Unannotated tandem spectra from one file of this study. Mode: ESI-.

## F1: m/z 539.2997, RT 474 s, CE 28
mz;norm. int.
61.9874;956
87.0441;2175
96.9592;374
152.9953;446
241.2169;10000
242.2202;1414
539.2986;5117

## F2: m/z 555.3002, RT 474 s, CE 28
mz;norm. int.
79.9564;4314
96.9591;3342
249.0800;10000
250.0835;1177
555.2994;5981

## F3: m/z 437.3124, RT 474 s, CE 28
mz;norm. int.
436.2803;10000

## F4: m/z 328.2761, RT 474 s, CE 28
mz;norm. int.
328.2757;10000

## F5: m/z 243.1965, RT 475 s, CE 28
mz;norm. int.
59.0129;10000
60.0163;227
243.1962;5083

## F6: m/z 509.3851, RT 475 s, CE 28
mz;norm. int.
281.2484;10000

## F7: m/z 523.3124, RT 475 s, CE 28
mz;norm. int.
61.9874;8438
241.2170;10000
242.2200;1567
457.3091;1931
477.3091;1539
477.3659;1840
523.3101;2393

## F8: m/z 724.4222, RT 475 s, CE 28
mz;norm. int.
281.2484;1658
364.2528;10000
365.2557;1855
397.1351;1775
679.3895;761
724.4213;3972

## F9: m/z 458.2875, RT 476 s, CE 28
mz;norm. int.
61.9874;10000
112.9847;268
141.0661;605
169.0976;359
233.0963;308
241.2161;422
280.2281;336
306.2435;334
370.2421;642
395.2918;286

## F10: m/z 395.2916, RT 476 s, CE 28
mz;norm. int.
141.0661;10000
142.0697;567
395.2915;1511

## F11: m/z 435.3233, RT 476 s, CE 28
mz;norm. int.
138.0551;2175
179.0823;2764
249.9583;1417
254.2487;3672
329.9596;3108
417.3131;2397
435.3231;10000

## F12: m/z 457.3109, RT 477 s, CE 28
mz;norm. int.
61.9874;10000
112.9845;299
141.0659;747
169.0977;502
233.0962;438
240.2330;288
241.2170;648
280.2283;492
306.2430;670
370.2419;948
393.3125;341
457.3106;4626

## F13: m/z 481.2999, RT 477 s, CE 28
mz;norm. int.
53.4763;213
53.4792;430
53.5906;124
53.7031;188
96.9591;376
481.2996;10000

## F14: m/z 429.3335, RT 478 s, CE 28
mz;norm. int.
100.0393;3533
141.0661;8306
326.2690;2588
383.3293;10000
384.3323;2142
395.2924;3364
427.2849;2793

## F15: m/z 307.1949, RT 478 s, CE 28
mz;norm. int.
96.9591;3223
247.2067;220
291.1967;463
307.1947;10000

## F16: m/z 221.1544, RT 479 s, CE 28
mz;norm. int.
221.1542;10000

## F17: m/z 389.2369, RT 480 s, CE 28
mz;norm. int.
79.9564;1050
80.9642;420
88.0394;213
96.9591;1423
100.0396;158
344.2808;601
359.2263;1255
360.2293;238
389.2394;10000

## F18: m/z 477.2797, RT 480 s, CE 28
mz;norm. int.
61.9874;2251
100.0394;503
110.0110;456
111.0191;927
125.0348;7900
140.0218;4883
142.0375;3540
155.0454;5098
204.0204;2450
235.0827;620
241.2170;10000
242.2202;1497
281.2484;1910

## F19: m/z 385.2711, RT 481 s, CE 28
mz;norm. int.
98.0237;3560
296.2593;3293
321.2548;2343
339.2650;10000

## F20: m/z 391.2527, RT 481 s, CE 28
mz;norm. int.
88.0393;1665
344.2805;10000
345.2829;2009

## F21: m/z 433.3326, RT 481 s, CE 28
mz;norm. int.
61.9875;711
296.2593;2180
297.2627;472
322.2746;620
386.2738;2888
387.2764;669
387.3275;844
433.3326;10000

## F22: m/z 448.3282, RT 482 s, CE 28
mz;norm. int.
58.0289;3196
61.9874;10000
100.0395;1747
123.0112;2479
176.0921;6060
296.2589;1771
386.2734;1882
402.3218;5391

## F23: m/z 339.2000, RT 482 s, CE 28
mz;norm. int.
96.9591;163
183.0113;351
337.2055;599
339.1999;10000

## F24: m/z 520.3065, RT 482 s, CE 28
mz;norm. int.
61.9874;10000
457.3111;1484

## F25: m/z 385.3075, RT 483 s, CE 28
mz;norm. int.
98.0239;3474
115.0504;4666
117.0660;6235
129.0663;2622
159.0767;10000
339.2649;8618
341.2813;2664
383.3287;3428

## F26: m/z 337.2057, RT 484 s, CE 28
mz;norm. int.
96.9590;1578
337.2055;10000

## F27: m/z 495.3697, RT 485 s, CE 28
mz;norm. int.
61.9874;7632
495.3758;10000

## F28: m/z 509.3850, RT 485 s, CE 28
mz;norm. int.
61.9874;3076
509.3883;10000

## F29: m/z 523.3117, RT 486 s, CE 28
mz;norm. int.
61.9874;7603
161.0446;1179
164.0708;2218
241.2168;10000
242.2207;1399
253.0934;1230
477.3042;2057

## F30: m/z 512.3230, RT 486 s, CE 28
mz;norm. int.
96.9592;10000
467.3889;1002
510.3340;2825
